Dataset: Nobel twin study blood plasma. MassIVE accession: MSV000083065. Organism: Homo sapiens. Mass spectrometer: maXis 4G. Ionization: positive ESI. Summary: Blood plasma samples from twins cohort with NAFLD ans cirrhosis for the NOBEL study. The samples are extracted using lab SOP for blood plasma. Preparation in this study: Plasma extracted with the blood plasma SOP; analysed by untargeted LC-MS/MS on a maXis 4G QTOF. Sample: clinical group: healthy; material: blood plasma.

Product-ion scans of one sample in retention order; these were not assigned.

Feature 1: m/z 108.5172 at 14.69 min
# Product m/z;RelativeIntensity
78.0009;5
78.9997;28
79.9957;5
83.9955;5
87.0044;16
87.9756;6
88.0043;83
88.0759;7
89.0111;5
90.0002;5
93.0015;7
96.0094;10
97.0096;100
97.9516;9
98.0124;54
101.0109;8
106.0162;61
107.0160;19

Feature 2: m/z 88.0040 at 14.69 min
# Product m/z;RelativeIntensity
74.9964;13
76.9315;26
79.0004;30
79.9997;19
80.9411;6
83.9371;9
84.0030;27
88.0046;100

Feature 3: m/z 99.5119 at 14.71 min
# Product m/z;RelativeIntensity
78.9987;16
83.9959;4
88.0039;51
89.0019;13
97.0092;100
98.0057;19

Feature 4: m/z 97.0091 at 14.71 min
# Product m/z;RelativeIntensity
77.9988;16
85.0073;19
87.0035;64
88.0051;28
89.0409;22
94.0111;18
95.0119;22
97.0107;100

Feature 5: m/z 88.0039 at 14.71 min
# Product m/z;RelativeIntensity
77.9969;6
79.0007;13
80.9402;7
82.9981;8
84.0022;10
88.0037;100

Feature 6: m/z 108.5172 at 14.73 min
# Product m/z;RelativeIntensity
77.9973;12
80.9399;5
84.0030;5
86.0077;5
86.0237;8
87.0039;100
88.0046;5
90.9038;7
95.0097;5
96.0091;51
96.9359;6
97.0074;9
98.0127;31
98.9401;5
98.9903;6
99.0096;5
106.0138;17
106.9532;4

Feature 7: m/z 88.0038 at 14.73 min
# Product m/z;RelativeIntensity
78.9988;100
84.0036;84

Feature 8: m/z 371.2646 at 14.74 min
# Product m/z;RelativeIntensity
86.0949;10
123.1181;10
162.9488;9
180.9516;12
184.0764;10
191.1378;8
198.9710;11
229.8827;7
254.7111;8
260.0497;9
264.2678;11
266.1506;9
315.8612;8
323.3076;8
324.9010;7
351.7076;7
362.2586;10
371.2625;100

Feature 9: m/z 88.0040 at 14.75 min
# Product m/z;RelativeIntensity
77.9993;70
82.9965;100
86.0061;90
88.0029;60

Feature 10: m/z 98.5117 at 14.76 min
# Product m/z;RelativeIntensity
77.9982;15
78.9985;5
87.0040;100
88.0050;20
96.0087;68
96.0332;3
97.0088;30

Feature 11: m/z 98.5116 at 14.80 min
# Product m/z;RelativeIntensity
77.9988;12
82.9956;4
87.0035;100
88.0030;8
96.0092;63
97.0086;12

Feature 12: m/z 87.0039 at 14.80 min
# Product m/z;RelativeIntensity
76.9997;50
83.9955;13
84.9570;9
85.0215;18
87.0040;100

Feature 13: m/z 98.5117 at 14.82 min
# Product m/z;RelativeIntensity
77.9984;19
82.9959;6
87.0036;100
88.0032;3
96.0091;55
97.0092;8

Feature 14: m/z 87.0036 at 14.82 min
# Product m/z;RelativeIntensity
81.9964;7
87.0035;100

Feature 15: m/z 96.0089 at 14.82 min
# Product m/z;RelativeIntensity
77.0006;13
84.0370;18
85.0055;19
86.0046;65
87.0031;100
88.9463;13
96.0101;53

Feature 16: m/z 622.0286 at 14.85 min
# Product m/z;RelativeIntensity
125.9904;3
226.9136;3
232.9228;5
245.9344;6
246.9195;10
269.9341;5
287.9508;4
290.9225;5
291.9314;3
351.9546;4
393.9671;4
413.9713;4
455.9814;3
475.9918;7
477.9949;4
540.0043;19
558.0100;5
622.0275;100

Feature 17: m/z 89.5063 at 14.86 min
# Product m/z;RelativeIntensity
77.9980;14
82.9958;6
87.0036;100

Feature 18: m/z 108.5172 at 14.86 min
# Product m/z;RelativeIntensity
77.9984;27
82.9954;3
86.0065;6
87.0038;100
95.0119;4
96.0089;69
105.0134;8

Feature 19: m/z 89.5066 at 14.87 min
# Product m/z;RelativeIntensity
77.9983;24
82.9964;5
87.0036;100

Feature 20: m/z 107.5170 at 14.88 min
# Product m/z;RelativeIntensity
77.0015;9
77.9997;12
81.9914;5
85.9785;5
86.0059;100
87.0047;62
88.9318;26
89.9428;11
90.9039;8
93.0177;13
94.9789;5
95.0114;74
96.0085;44
96.0357;8
97.0066;7
98.0234;7
104.0124;5
105.0363;6

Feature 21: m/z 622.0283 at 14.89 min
# Product m/z;RelativeIntensity
149.9493;3
214.9141;3
227.9235;3
245.9352;4
246.9232;4
267.9334;3
274.9248;4
287.9478;4
289.9439;4
329.9589;3
331.9542;5
351.9570;4
393.9696;3
413.9871;3
475.9872;3
477.9918;4
540.0010;11
622.0278;100

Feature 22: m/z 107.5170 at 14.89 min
# Product m/z;RelativeIntensity
76.0172;5
77.0014;27
77.9975;7
78.9974;5
81.9975;6
82.9960;9
86.0056;100
87.0037;27
87.1214;5
88.9319;8
89.9319;4
90.9026;13
92.0010;6
93.0184;5
95.0117;45
96.0095;24
104.0163;5
106.0105;6

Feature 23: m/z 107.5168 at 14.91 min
# Product m/z;RelativeIntensity
75.0117;7
77.0004;25
77.9984;16
80.0118;8
81.9964;7
82.9779;7
82.9958;7
86.0058;100
87.0045;20
88.9290;34
88.9579;7
89.9350;5
95.0107;68
95.0334;8
96.0091;26
97.0259;8
99.0134;16
104.0167;6

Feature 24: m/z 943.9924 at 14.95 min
# Product m/z;RelativeIntensity
133.9602;25
253.8753;29
285.7930;22
297.8662;18
335.8622;18
401.0607;17
437.7933;17
469.1886;17
469.6982;22
594.6585;16
640.4009;22
684.0637;20
688.2505;16
705.0787;16
805.8386;17
839.6116;17
920.7850;18
943.9988;100

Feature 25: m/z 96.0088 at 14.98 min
# Product m/z;RelativeIntensity
77.9983;25
86.0066;11
87.0038;100
96.0097;37

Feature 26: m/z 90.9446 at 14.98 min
# Product m/z;RelativeIntensity
77.9985;8
81.9373;23
82.9969;6
84.9422;3
87.0035;100
87.0817;16
88.0232;8

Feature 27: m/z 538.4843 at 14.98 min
# Product m/z;RelativeIntensity
247.9373;31
274.8888;18
276.7823;19
334.7551;17
451.4883;19
455.8024;21
458.7461;18
472.9686;19
480.4774;100
492.2562;17
498.4974;41
498.9947;30
500.1275;18
502.7005;20
507.5038;45
510.5020;17
514.5770;17
517.9866;23

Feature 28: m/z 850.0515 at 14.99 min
# Product m/z;RelativeIntensity
152.9398;6
212.9637;7
236.9834;6
311.9032;6
324.9054;12
347.8200;8
596.2351;6
598.5690;6
603.5761;9
656.6733;6
743.2324;8
743.5388;8
747.8391;6
775.0791;6
777.5317;7
807.9993;100
809.0150;14
850.0477;74

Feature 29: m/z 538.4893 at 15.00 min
# Product m/z;RelativeIntensity
84.9574;23
147.0618;17
205.8614;17
248.8998;16
376.9327;18
406.2895;17
448.7083;20
449.7841;18
475.8100;28
480.4776;20
489.8102;18
494.5816;17
494.7531;17
498.4949;44
499.6947;26
507.4906;38
509.9985;42
519.0038;100

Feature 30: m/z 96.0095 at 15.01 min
# Product m/z;RelativeIntensity
77.9996;19
82.9970;7
86.0067;8
87.0048;100
96.0099;24
